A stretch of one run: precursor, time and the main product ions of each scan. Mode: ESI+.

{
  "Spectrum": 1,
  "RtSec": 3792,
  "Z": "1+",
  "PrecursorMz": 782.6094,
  "peaks": [[184.0169,3],[294.3257,3],[364.3107,7],[390.3473,4],[391.4098,38],[392.3288,100],[393.2605,4],[419.4190,4],[599.6113,6],[641.6836,18],[722.7178,4],[723.5953,40],[764.6895,14]]
}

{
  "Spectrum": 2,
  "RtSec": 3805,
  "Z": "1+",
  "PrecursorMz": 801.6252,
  "peaks": [[183.9962,38],[184.9926,4],[659.8011,12],[660.7272,100],[782.8132,3],[783.8285,5]]
}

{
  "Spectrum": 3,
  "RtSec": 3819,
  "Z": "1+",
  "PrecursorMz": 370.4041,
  "peaks": [[114.1433,73],[180.1333,41],[218.1539,94],[240.0446,41],[244.2850,52],[255.3019,43],[310.3862,83],[311.2377,100],[312.2094,86],[324.3951,39],[325.3715,54],[326.4038,41],[328.8183,79],[355.2209,39]]
}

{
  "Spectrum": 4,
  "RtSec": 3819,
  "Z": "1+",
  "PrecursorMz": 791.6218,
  "peaks": [[124.9997,4],[184.0733,100],[185.0770,31],[186.0776,24],[294.3145,4]]
}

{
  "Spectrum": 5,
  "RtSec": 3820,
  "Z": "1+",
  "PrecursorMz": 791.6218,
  "peaks": [[183.9766,100],[184.9987,33],[186.0114,20],[605.6484,7],[606.6838,54],[650.6908,3],[731.7010,2],[732.6407,3],[748.5847,3],[761.6379,2],[773.8078,3]]
}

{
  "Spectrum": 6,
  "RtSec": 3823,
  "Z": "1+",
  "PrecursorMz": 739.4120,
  "peaks": [[339.9843,27],[347.3289,31],[365.3979,100],[370.4288,7],[614.6844,2],[615.6350,2],[720.5373,4],[721.7881,18],[722.4150,39]]
}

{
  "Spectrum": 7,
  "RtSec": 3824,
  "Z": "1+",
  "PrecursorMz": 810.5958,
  "peaks": [[95.0853,4],[109.1011,3],[124.9998,8],[146.9818,64],[184.0734,100],[467.2536,3],[605.5505,17],[627.5280,10]]
}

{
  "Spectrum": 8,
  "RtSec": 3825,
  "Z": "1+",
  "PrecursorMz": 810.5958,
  "peaks": [[184.0155,5],[392.3521,2],[393.3512,2],[627.6667,19],[750.8566,29],[751.6296,100],[752.2715,4]]
}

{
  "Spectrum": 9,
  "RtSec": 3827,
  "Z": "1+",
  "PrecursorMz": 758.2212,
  "peaks": [[149.0449,43],[184.0735,100],[221.0845,32],[225.0432,22],[239.0951,12],[281.0512,62],[285.0097,10],[299.0619,55],[341.0179,42],[344.9767,12],[355.0703,31],[359.0287,43],[415.0370,40],[429.0885,12]]
}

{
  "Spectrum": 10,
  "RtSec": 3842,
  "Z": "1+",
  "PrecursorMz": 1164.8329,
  "peaks": [[374.3898,7],[538.5358,8],[540.5511,8],[554.3265,7],[583.5526,6],[632.3925,7],[660.7466,54],[680.2380,13],[793.0308,7],[900.2205,8],[942.1758,9],[984.7614,10],[1023.7684,7],[1147.0016,100]]
}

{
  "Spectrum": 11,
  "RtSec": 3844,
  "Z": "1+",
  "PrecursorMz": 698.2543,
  "peaks": [[147.0656,9],[149.0448,50],[167.0554,8],[207.0324,13],[209.0117,4],[221.0844,100],[225.0429,69],[239.0950,38],[281.0511,37],[295.1030,33],[299.0617,35],[313.1135,4],[355.0700,10],[369.1216,15]]
}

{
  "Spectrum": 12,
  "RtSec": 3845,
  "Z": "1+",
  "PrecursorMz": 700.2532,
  "peaks": [[149.0447,64],[221.0843,100],[222.0848,27],[223.0807,32],[225.0429,76],[226.0431,21],[227.0391,25],[239.0950,41],[281.0511,32],[283.0484,19],[295.1029,28],[297.1003,16],[299.0616,29],[301.0588,19]]
}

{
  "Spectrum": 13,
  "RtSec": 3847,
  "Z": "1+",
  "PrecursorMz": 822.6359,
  "peaks": [[184.0233,100],[264.3273,3],[554.4674,5],[639.7216,3],[641.7581,6],[642.8455,5],[681.7119,6],[762.7200,14],[763.7806,30],[779.6547,4]]
}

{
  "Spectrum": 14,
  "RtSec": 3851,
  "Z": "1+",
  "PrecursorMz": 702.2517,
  "peaks": [[149.0448,81],[151.0415,37],[221.0843,100],[222.0849,49],[223.0809,82],[225.0431,69],[226.0432,36],[227.0395,64],[239.0949,41],[241.0917,31],[281.0512,26],[283.0483,43],[297.1007,38],[301.0589,34]]
}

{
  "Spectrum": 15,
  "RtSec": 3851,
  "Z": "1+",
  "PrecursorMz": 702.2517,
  "peaks": [[221.1038,29],[222.0847,21],[223.0712,36],[295.1245,23],[296.1180,23],[297.1241,48],[298.1328,20],[299.1411,15],[369.1641,18],[370.2114,24],[371.1909,56],[372.1622,26],[373.1800,30],[685.1952,100]]
}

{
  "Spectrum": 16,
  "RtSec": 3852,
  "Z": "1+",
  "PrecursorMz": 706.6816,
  "peaks": [[184.0132,68],[185.0264,4],[299.2306,3],[407.3949,2],[565.8052,7],[579.5363,9],[580.4756,32],[630.7350,74],[648.7131,100],[649.6049,2],[650.5826,3],[671.6967,2],[688.8228,14],[689.7764,7]]
}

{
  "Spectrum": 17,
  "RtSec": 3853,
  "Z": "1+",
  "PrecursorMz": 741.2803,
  "peaks": [[267.3374,13],[370.4394,85],[453.4906,10],[571.6997,10],[600.6541,22],[609.9518,25],[681.5949,100],[682.6757,44],[683.7273,13],[697.6118,8],[722.9438,30],[723.7385,36],[724.9670,11],[733.3214,11]]
}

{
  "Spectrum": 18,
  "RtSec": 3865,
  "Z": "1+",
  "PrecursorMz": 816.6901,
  "peaks": [[98.9841,3],[124.9999,10],[184.0736,100],[185.0770,26],[186.0778,14]]
}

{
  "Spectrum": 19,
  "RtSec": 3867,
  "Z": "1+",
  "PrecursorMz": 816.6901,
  "peaks": [[183.9446,100],[184.9679,33],[185.9793,18],[631.6718,7],[653.7783,4],[654.7131,10],[675.6847,8],[756.9750,2],[757.5909,10],[758.7406,2],[798.7377,29]]
}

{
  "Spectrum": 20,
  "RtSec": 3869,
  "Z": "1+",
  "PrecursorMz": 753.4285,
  "peaks": [[340.0316,25],[361.4033,36],[379.4236,100],[392.3511,3],[628.7867,4],[697.5864,3],[734.3856,2],[736.3318,37]]
}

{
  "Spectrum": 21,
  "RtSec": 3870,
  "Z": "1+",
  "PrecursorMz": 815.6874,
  "peaks": [[184.0289,100],[184.9834,23],[185.9843,6],[653.7711,7],[674.7174,4],[797.8011,21]]
}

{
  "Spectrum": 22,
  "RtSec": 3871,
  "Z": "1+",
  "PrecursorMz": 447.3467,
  "peaks": [[83.1146,2],[99.0482,17],[141.0543,79],[148.9807,5],[289.1111,100],[307.1766,34],[431.0519,4]]
}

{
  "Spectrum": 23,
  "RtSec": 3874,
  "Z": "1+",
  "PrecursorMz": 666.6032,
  "peaks": [[291.2348,7],[309.2621,3],[310.3514,5],[311.3729,4],[312.3231,4],[341.3499,80],[365.3791,52],[542.6598,6],[608.6868,4],[609.6499,8],[610.5829,18],[631.6917,100],[648.8083,40],[649.7046,47]]
}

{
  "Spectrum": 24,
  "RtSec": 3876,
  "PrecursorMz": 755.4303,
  "peaks": [[340.1403,22],[341.1288,10],[342.0744,16],[361.4323,35],[362.4489,15],[363.4472,26],[379.4479,100],[380.4268,46],[381.4135,67],[615.0728,2],[695.5562,3],[696.6100,3],[737.3346,18],[738.4451,70]]
}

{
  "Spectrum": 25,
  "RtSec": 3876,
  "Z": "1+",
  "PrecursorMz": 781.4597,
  "peaks": [[184.0630,20],[389.3777,30],[390.3103,15],[392.3580,92],[393.4734,36],[420.4186,23],[597.6262,16],[639.7392,15],[721.6237,100],[722.6542,56],[737.6514,98],[738.7838,45],[762.7659,20],[763.7833,19]]
}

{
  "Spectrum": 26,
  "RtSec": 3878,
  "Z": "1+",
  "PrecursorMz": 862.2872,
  "peaks": [[146.9818,12],[184.0734,29],[223.0637,4],[237.0794,100],[311.0980,5],[483.9458,6],[657.5797,4],[678.6159,20],[679.5444,7],[679.6345,9],[802.6107,4]]
}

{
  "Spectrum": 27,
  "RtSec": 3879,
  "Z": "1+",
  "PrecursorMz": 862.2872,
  "peaks": [[207.0027,6],[237.0460,100],[311.0974,16],[355.0969,11],[371.0855,11],[385.1985,7],[429.1168,5],[445.1011,6],[459.1763,5],[484.0659,9],[678.7111,6],[679.6819,12],[802.7049,70],[803.6749,86]]
}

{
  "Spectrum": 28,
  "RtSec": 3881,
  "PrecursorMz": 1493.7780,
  "peaks": [[706.6792,35],[722.8370,34],[733.7294,23],[734.9032,23],[746.8010,46],[760.7504,100],[764.7743,24],[785.0842,28],[788.7255,56],[789.7825,35],[869.5458,38],[874.4467,28],[955.8621,24],[1476.3541,56]]
}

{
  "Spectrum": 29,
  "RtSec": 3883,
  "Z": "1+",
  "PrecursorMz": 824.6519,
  "peaks": [[183.9688,100],[184.9986,4],[641.6732,7],[683.6616,10],[764.7239,3],[765.6381,35]]
}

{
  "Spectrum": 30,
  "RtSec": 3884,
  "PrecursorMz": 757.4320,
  "peaks": [[184.0505,22],[342.0739,9],[379.4618,9],[383.4612,7],[573.6928,8],[615.7885,8],[616.7429,6],[697.6260,100],[698.6072,59],[713.7247,7],[721.7399,8],[738.8063,20],[739.8904,26],[740.6230,28]]
}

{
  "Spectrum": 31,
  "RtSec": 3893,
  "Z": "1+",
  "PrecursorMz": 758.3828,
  "peaks": [[183.9812,100],[184.9818,8],[364.3559,14],[365.2820,10],[367.3655,9],[368.3462,8],[392.3234,30],[393.2827,25],[420.3395,31],[421.3339,28],[635.6835,6],[699.7170,8],[740.7045,11],[741.7187,29]]
}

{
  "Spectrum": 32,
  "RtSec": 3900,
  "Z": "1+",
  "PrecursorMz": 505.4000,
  "peaks": [[109.1495,9],[125.0589,7],[151.0358,15],[165.0464,6],[193.2140,7],[280.9727,8],[351.4288,9],[445.4452,7],[447.3484,11],[449.5355,6],[487.4715,100],[488.5472,16],[497.3554,11],[498.6969,5]]
}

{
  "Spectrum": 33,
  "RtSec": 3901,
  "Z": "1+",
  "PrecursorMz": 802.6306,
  "peaks": [[184.0131,100],[184.8591,4],[617.7640,2],[661.7285,81],[662.3635,3],[678.8149,14],[679.7578,4],[759.7399,5],[783.9460,2],[784.8050,4]]
}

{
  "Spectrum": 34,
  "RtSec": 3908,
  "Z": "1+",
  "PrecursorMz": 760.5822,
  "peaks": [[183.9962,100],[185.0021,13],[619.6579,2],[620.7302,13],[637.7208,2],[742.9618,3],[743.8060,2]]
}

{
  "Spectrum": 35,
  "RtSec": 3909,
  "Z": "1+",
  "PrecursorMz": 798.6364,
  "peaks": [[184.0320,100],[184.8752,4],[657.7512,9],[738.7203,11],[739.6927,14],[755.7518,2],[780.9309,3]]
}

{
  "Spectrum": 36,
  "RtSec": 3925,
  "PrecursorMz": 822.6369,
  "peaks": [[184.0469,45],[264.2543,7],[292.3211,57],[292.9360,3],[554.6005,3],[630.7913,4],[642.7862,100],[644.8094,16],[660.7944,26],[681.8401,3],[762.8148,2],[763.7424,17]]
}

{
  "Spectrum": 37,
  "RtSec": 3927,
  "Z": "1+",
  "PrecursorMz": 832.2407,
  "peaks": [[149.0452,95],[184.0737,26],[221.0848,96],[225.0435,51],[239.0954,36],[266.9995,30],[281.0516,100],[285.0101,89],[299.0623,88],[341.0183,47],[344.9771,35],[355.0706,94],[359.0290,45],[400.9854,32]]
}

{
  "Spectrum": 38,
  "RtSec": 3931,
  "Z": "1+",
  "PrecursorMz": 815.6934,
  "peaks": [[184.0009,100],[184.9781,16],[185.9883,4],[797.7942,20]]
}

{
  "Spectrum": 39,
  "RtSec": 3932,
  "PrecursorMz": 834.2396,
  "peaks": [[149.0449,32],[184.0735,60],[221.0845,43],[225.0432,16],[239.0946,16],[281.0513,37],[299.0619,36],[341.0178,20],[355.0703,100],[356.0708,47],[357.0678,68],[359.0288,15],[415.0365,20],[417.0352,19]]
}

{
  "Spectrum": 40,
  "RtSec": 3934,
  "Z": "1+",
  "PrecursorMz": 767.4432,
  "peaks": [[183.9942,2],[340.0673,15],[393.4719,100],[625.6920,4],[626.6759,9],[669.6752,3],[707.6240,10],[708.7153,4],[709.7155,2],[711.6958,3],[749.1722,5],[750.3235,33]]
}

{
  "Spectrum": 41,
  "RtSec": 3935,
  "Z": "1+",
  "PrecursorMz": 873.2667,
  "peaks": [[184.0052,38],[492.5275,10],[493.5512,6],[599.6632,11],[687.6423,12],[688.7813,43],[690.6945,4],[731.9053,5],[812.7227,10],[813.8088,100],[814.7129,50],[826.8906,6],[854.9296,18],[855.9830,16]]
}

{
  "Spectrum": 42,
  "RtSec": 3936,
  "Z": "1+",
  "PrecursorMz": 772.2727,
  "peaks": [[124.9997,3],[147.0657,6],[149.0449,35],[167.0554,6],[184.0734,100],[207.0324,10],[221.0844,70],[225.0430,48],[239.0950,27],[281.0511,25],[295.1030,16],[299.0618,24],[355.0700,8],[369.1220,6]]
}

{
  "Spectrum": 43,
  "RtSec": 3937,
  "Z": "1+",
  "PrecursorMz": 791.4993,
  "peaks": [[124.9997,4],[184.0733,100],[185.0768,24],[186.0776,11],[322.0138,3]]
}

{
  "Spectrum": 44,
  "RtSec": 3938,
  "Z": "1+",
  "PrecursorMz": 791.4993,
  "peaks": [[184.0145,100],[185.0122,25],[186.0070,10],[321.9557,18],[417.5067,37],[434.8763,6],[435.5103,74],[605.6967,6],[606.6456,26],[666.8217,5],[667.6901,3],[772.7897,9],[773.8999,10],[774.5926,13]]
}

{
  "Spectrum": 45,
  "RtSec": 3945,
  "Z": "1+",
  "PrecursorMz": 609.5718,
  "peaks": [[231.1642,4],[249.2275,7],[250.2690,8],[267.2563,26],[268.2637,36],[269.2987,13],[313.3216,11],[339.3658,11],[355.0940,27],[367.4182,5],[553.5805,6],[590.8809,19],[591.7548,100],[592.6519,9]]
}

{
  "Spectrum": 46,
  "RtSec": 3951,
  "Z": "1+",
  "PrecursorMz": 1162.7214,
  "peaks": [[553.4707,23],[554.4880,28],[576.6805,18],[672.7768,27],[770.3031,18],[877.7972,19],[878.7629,24],[894.7686,28],[962.2172,17],[1000.8157,23],[1064.8867,24],[1080.3746,17],[1119.3452,29],[1145.0629,100]]
}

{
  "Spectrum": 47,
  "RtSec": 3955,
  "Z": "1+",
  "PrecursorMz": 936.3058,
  "peaks": [[237.0205,100],[311.0529,14],[355.1516,12],[371.1685,9],[385.1002,5],[429.0956,5],[445.1649,5],[459.2280,6],[607.2123,7],[637.4867,5],[639.4185,5],[875.6613,35],[876.6602,43],[917.7784,6]]
}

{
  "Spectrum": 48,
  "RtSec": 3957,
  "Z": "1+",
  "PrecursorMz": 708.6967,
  "peaks": [[184.1067,4],[409.3862,12],[411.5042,10],[603.6431,13],[621.8027,4],[632.7380,58],[645.9066,5],[649.8323,5],[650.6942,100],[651.5594,4],[652.6139,8],[663.4729,69],[690.6666,12],[691.7789,19]]
}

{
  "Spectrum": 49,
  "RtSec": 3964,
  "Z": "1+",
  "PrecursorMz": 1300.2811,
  "peaks": [[424.1840,31],[669.5800,23],[829.1176,37],[1091.5336,22],[1170.8768,25],[1222.7137,27],[1237.1204,21],[1239.0748,37],[1241.0754,22],[1242.6597,21],[1258.2610,40],[1270.0497,48],[1283.0917,100],[1284.1348,36]]
}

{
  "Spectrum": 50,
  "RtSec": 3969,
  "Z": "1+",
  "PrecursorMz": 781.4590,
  "peaks": [[339.9833,16],[389.4037,40],[392.3066,2],[407.3734,100],[640.6724,6],[721.5296,4],[722.6494,2],[762.9305,2],[764.2894,23]]
}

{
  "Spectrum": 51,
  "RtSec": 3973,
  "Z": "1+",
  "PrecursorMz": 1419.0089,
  "peaks": [[653.7048,39],[744.5887,100],[774.7142,63],[794.7456,39],[835.9655,39],[918.6992,38],[990.0436,40],[1054.1411,49],[1081.1111,43],[1163.9030,94],[1317.6759,85],[1387.4838,44],[1403.1748,42],[1409.9788,83]]
}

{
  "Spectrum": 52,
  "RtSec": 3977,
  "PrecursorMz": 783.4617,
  "peaks": [[293.3383,3],[340.0930,18],[341.0973,9],[342.0349,13],[389.4452,39],[407.4252,100],[408.4588,72],[599.7227,3],[723.5797,27],[724.6234,14],[763.6846,3],[764.7874,11],[765.5995,20],[766.4637,43]]
}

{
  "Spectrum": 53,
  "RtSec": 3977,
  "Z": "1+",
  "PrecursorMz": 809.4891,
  "peaks": [[124.9997,3],[146.9818,25],[184.0734,99],[185.0770,5],[586.5933,2],[603.5341,4],[604.5455,3],[625.5148,7],[626.5842,100],[749.5019,2],[750.5786,42]]
}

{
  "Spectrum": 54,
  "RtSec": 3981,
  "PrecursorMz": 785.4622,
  "peaks": [[184.0198,95],[340.1389,4],[342.1513,5],[390.4774,20],[393.3942,10],[601.6776,9],[602.7008,9],[639.7964,5],[725.6555,100],[726.6520,46],[727.6593,7],[766.8832,13],[767.8788,26],[768.6319,19]]
}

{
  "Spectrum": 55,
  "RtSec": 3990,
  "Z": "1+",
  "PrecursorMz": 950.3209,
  "peaks": [[149.0448,15],[177.0760,4],[184.0733,10],[207.0324,15],[209.0117,7],[221.0844,35],[223.0637,65],[225.0429,73],[239.0949,13],[251.0949,100],[281.0510,20],[285.0092,3],[299.0616,18],[355.0695,10]]
}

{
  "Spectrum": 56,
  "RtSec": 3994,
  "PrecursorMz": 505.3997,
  "peaks": [[123.0921,9],[151.1825,11],[165.1896,8],[193.1752,13],[221.2105,7],[281.3209,11],[309.3732,7],[337.4167,10],[393.3383,10],[407.4624,11],[445.5119,14],[446.6686,8],[487.5276,100],[488.5623,12]]
}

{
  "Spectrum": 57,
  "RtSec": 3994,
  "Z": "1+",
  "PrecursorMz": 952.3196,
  "peaks": [[149.0451,17],[184.0735,41],[207.0324,15],[221.0845,34],[223.0640,61],[224.0644,16],[225.0434,76],[226.0432,15],[239.0947,12],[251.0952,100],[252.0963,25],[253.0916,20],[281.0515,16],[299.0615,15]]
}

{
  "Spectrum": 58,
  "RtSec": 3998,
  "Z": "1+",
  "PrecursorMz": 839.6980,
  "peaks": [[184.0097,100],[184.9599,3],[654.6708,3],[656.6862,6],[698.9041,5],[754.5400,4],[762.7254,10],[779.7688,9],[780.7166,58],[781.8098,2],[792.7584,22],[796.6245,8],[821.8522,29],[830.7996,4]]
}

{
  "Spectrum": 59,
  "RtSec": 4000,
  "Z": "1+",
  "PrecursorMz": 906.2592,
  "peaks": [[149.0449,45],[221.0845,64],[225.0431,41],[239.0950,26],[266.9991,10],[281.0512,44],[285.0098,30],[299.0619,40],[341.0178,68],[355.0703,100],[359.0287,70],[400.9846,18],[415.0371,18],[429.0886,30]]
}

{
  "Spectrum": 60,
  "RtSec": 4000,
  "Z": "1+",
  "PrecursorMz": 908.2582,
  "peaks": [[149.0449,70],[221.0845,91],[225.0431,52],[239.0952,32],[281.0514,48],[285.0098,32],[299.0620,44],[341.0176,59],[343.0161,32],[355.0703,100],[356.0709,41],[357.0680,47],[359.0289,69],[361.0264,34]]
}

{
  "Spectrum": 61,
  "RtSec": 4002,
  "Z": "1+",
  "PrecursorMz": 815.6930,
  "peaks": [[184.0144,100],[185.0174,12],[186.0290,4],[797.8292,18]]
}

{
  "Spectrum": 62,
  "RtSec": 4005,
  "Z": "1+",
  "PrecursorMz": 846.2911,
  "peaks": [[146.9818,8],[147.0658,8],[149.0449,45],[167.0555,8],[184.0735,46],[207.0326,15],[221.0845,100],[225.0431,71],[239.0951,38],[281.0511,36],[295.1031,22],[299.0618,33],[355.0699,12],[787.5615,12]]
}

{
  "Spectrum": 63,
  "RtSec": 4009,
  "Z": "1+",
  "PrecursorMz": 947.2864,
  "peaks": [[520.5563,44],[763.7315,22],[815.7987,24],[816.8459,70],[861.8298,60],[862.8509,100],[865.9960,33],[886.9273,60],[887.7495,76],[888.8386,70],[889.8519,37],[911.2177,37],[929.0288,68],[929.9192,59]]
}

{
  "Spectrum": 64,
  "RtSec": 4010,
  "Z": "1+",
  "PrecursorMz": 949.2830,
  "peaks": [[492.4724,12],[520.6026,12],[649.5905,9],[765.7976,14],[817.8150,9],[864.8087,37],[886.7864,12],[888.5510,18],[889.7885,100],[890.9210,28],[891.9336,10],[913.9709,21],[931.0950,23],[931.9394,22]]
}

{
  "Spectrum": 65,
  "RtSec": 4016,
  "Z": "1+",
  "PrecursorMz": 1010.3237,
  "peaks": [[237.0301,100],[311.1636,18],[355.1533,9],[371.1334,11],[385.0954,4],[429.0971,6],[445.2286,8],[459.2072,9],[519.1044,4],[532.9572,5],[607.3120,12],[921.9665,5],[992.0468,17],[993.0802,12]]
}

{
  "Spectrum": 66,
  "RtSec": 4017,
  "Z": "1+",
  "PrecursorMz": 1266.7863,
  "peaks": [[510.5059,97],[639.6735,100],[654.4913,50],[710.7779,68],[749.7654,82],[769.9477,65],[838.0015,73],[1011.6704,52],[1094.1980,59],[1189.1045,59],[1207.1659,100],[1208.9070,53],[1249.2158,68],[1257.6089,50]]
}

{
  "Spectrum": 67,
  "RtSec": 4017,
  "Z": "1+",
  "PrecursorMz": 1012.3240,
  "peaks": [[122.0565,4],[223.0638,12],[237.0795,100],[238.0805,20],[239.0766,19],[240.9049,4],[282.1924,4],[328.9542,6],[366.9668,4],[388.0302,10],[423.7751,3],[736.3267,4],[923.2794,4],[993.8978,4]]
}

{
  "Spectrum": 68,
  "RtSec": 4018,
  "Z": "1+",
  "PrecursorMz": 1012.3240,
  "peaks": [[237.0581,82],[238.1025,44],[239.0956,42],[385.1241,19],[388.2075,14],[460.2650,14],[604.6817,18],[714.6315,16],[950.1635,26],[951.8958,19],[952.8882,27],[994.1086,100],[995.1068,28],[1003.5886,17]]
}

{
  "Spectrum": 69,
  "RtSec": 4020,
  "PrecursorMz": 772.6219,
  "peaks": [[183.9982,100],[295.1889,2],[504.4769,5],[508.5194,3],[631.7422,6],[711.5826,3],[712.6521,35],[713.6452,27],[753.9966,4],[754.8655,6],[755.6931,4]]
}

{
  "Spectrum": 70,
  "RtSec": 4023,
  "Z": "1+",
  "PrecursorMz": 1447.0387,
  "peaks": [[591.6176,16],[844.7749,14],[853.7122,42],[854.5906,19],[855.6935,45],[871.5867,100],[872.6766,32],[873.6497,38],[899.8688,11],[900.6763,12],[1362.1870,13],[1387.3492,16],[1428.6447,15],[1429.6049,31]]
}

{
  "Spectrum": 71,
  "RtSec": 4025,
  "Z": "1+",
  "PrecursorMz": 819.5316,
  "peaks": [[184.0290,8],[185.0455,2],[322.0385,17],[347.3913,3],[445.5265,52],[463.5305,100],[634.7146,5],[759.6929,3],[760.7459,7],[800.8539,5],[802.0267,10],[802.6764,10]]
}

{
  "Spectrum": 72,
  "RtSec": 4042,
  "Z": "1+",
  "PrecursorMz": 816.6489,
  "peaks": [[184.0174,100],[185.0032,21],[186.0774,2],[632.8211,3],[676.8497,23],[757.7830,3],[758.6744,7],[799.9169,9]]
}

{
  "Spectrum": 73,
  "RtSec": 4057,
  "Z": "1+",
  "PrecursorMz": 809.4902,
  "peaks": [[340.0312,21],[418.4863,12],[434.4683,4],[435.5094,100],[436.4705,20],[749.5899,3],[750.6936,16],[751.6424,12],[792.3633,10],[793.4324,2]]
}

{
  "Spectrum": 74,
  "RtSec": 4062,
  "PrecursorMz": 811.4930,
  "peaks": [[184.0364,9],[339.9940,19],[341.0436,14],[342.0760,14],[416.6910,3],[417.4705,47],[435.4306,100],[436.4968,67],[627.5499,7],[628.7349,4],[751.6368,57],[752.7073,35],[793.8797,22],[794.5338,36]]
}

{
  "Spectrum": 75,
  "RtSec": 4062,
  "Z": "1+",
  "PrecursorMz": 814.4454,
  "peaks": [[184.0061,100],[184.9580,6],[754.6478,2],[795.8038,15],[796.8869,9]]
}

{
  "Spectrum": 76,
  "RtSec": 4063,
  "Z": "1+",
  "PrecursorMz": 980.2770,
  "peaks": [[149.0449,83],[221.0844,100],[225.0430,59],[239.0952,42],[281.0512,99],[285.0097,35],[299.0618,87],[341.0178,84],[344.9769,18],[355.0701,96],[359.0287,86],[400.9843,18],[415.0367,52],[429.0884,26]]
}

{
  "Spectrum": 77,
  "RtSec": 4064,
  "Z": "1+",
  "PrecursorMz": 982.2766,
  "peaks": [[149.0448,100],[221.0844,75],[225.0434,68],[239.0946,24],[281.0511,72],[283.0496,23],[285.0096,40],[299.0617,71],[300.0620,18],[341.0174,49],[343.0153,18],[344.9750,20],[359.0287,37],[361.0246,23]]
}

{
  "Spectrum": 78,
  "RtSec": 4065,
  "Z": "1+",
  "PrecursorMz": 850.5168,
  "peaks": [[183.9908,89],[576.7624,2],[666.6255,4],[667.7338,8],[709.7957,2],[790.1625,4],[790.7985,72],[791.7592,100],[807.8092,2]]
}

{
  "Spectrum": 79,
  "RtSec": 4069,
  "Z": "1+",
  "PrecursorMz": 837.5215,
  "peaks": [[146.9818,13],[184.0734,14],[614.6224,2],[632.6343,2],[653.6021,10],[654.6147,100],[777.5948,3],[778.6071,38]]
}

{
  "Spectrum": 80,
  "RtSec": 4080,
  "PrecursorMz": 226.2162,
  "peaks": [[86.0429,78],[100.0535,37],[140.1676,9],[141.0426,22],[152.1387,10],[155.1205,14],[166.1113,100],[167.1259,21],[167.9097,17],[180.1938,18],[193.1790,9],[194.1944,10],[208.1046,69],[209.2527,18]]
}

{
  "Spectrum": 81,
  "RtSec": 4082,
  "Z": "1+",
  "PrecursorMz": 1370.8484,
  "peaks": [[781.7059,21],[845.7803,35],[848.8828,56],[1034.3778,24],[1089.5635,21],[1117.6893,44],[1278.2953,20],[1311.3419,34],[1329.1498,20],[1341.3885,21],[1342.6432,29],[1353.3486,100],[1354.2642,61],[1355.2073,40]]
}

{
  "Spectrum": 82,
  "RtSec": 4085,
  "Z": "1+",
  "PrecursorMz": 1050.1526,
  "peaks": [[268.3002,3],[269.3036,2],[296.3315,3],[297.3350,3],[507.5696,2],[524.5768,48],[525.5801,100],[526.5833,53],[527.5870,2]]
}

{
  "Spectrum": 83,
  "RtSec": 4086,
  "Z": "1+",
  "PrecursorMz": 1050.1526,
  "peaks": [[524.7675,53],[525.7097,100],[526.6708,49]]
}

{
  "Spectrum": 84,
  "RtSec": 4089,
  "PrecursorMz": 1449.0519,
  "peaks": [[360.3300,13],[559.5150,15],[600.7788,14],[719.7452,20],[845.4917,16],[855.6776,18],[871.5643,35],[873.5629,100],[899.6473,23],[1305.6044,17],[1389.2982,16],[1390.8031,26],[1430.3868,24],[1431.3907,25]]
}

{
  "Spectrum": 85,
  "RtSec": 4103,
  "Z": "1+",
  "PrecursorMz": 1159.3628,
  "peaks": [[237.0888,100],[238.1159,29],[311.1646,36],[417.2006,16],[525.0795,15],[532.4604,20],[533.4731,17],[554.5520,20],[636.9850,81],[905.5187,21],[1053.3282,27],[1100.4318,20],[1142.2280,38],[1143.1906,23]]
}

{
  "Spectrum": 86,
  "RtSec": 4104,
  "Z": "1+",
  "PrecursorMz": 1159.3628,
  "peaks": [[237.1091,100],[238.1422,54],[311.1454,68],[355.1142,33],[371.2439,38],[445.2874,39],[532.4017,63],[533.3416,66],[608.6666,32],[810.9124,37],[829.4575,39],[997.0746,40],[1141.1815,67],[1142.1290,32]]
}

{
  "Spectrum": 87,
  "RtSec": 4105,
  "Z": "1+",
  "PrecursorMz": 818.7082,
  "peaks": [[98.9840,3],[124.9998,9],[184.0735,100],[185.0770,28],[186.0777,17]]
}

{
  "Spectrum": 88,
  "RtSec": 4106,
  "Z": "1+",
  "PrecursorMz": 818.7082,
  "peaks": [[184.0473,100],[185.0203,39],[186.1181,26],[187.0465,2],[633.6923,10],[677.7833,5],[759.7740,12],[800.8214,36],[801.8337,4]]
}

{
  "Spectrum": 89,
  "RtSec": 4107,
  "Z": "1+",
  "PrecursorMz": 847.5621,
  "peaks": [[473.5689,11],[491.5835,20],[531.2300,23],[532.0855,26],[632.7463,28],[633.7789,24],[662.7797,25],[787.7076,10],[788.6725,49],[809.0806,10],[817.9482,20],[829.9370,16],[838.4416,100],[839.3293,38]]
}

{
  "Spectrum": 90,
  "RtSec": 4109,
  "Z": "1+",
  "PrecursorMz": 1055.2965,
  "peaks": [[149.0448,98],[221.0843,100],[225.0430,67],[239.0947,33],[281.0510,78],[282.0517,24],[285.0095,46],[299.0614,73],[341.0175,51],[342.0184,23],[355.0699,93],[356.0705,38],[357.0663,34],[359.0279,51]]
}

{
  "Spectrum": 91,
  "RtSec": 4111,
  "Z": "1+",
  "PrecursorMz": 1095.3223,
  "peaks": [[490.4783,41],[491.5088,30],[604.6079,17],[741.8492,16],[978.4694,22],[995.9993,19],[1007.7460,29],[1011.8712,18],[1036.1082,41],[1036.8345,23],[1078.0925,100],[1079.1416,71],[1080.1544,19],[1087.9891,23]]
}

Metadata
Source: Homo sapiens
Acquired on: LTQ Orbitrap Velos
Time: 36 h
Material: primary lung fibroblasts
Method: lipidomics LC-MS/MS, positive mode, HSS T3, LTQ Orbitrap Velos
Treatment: mock infection (no virus)
Title: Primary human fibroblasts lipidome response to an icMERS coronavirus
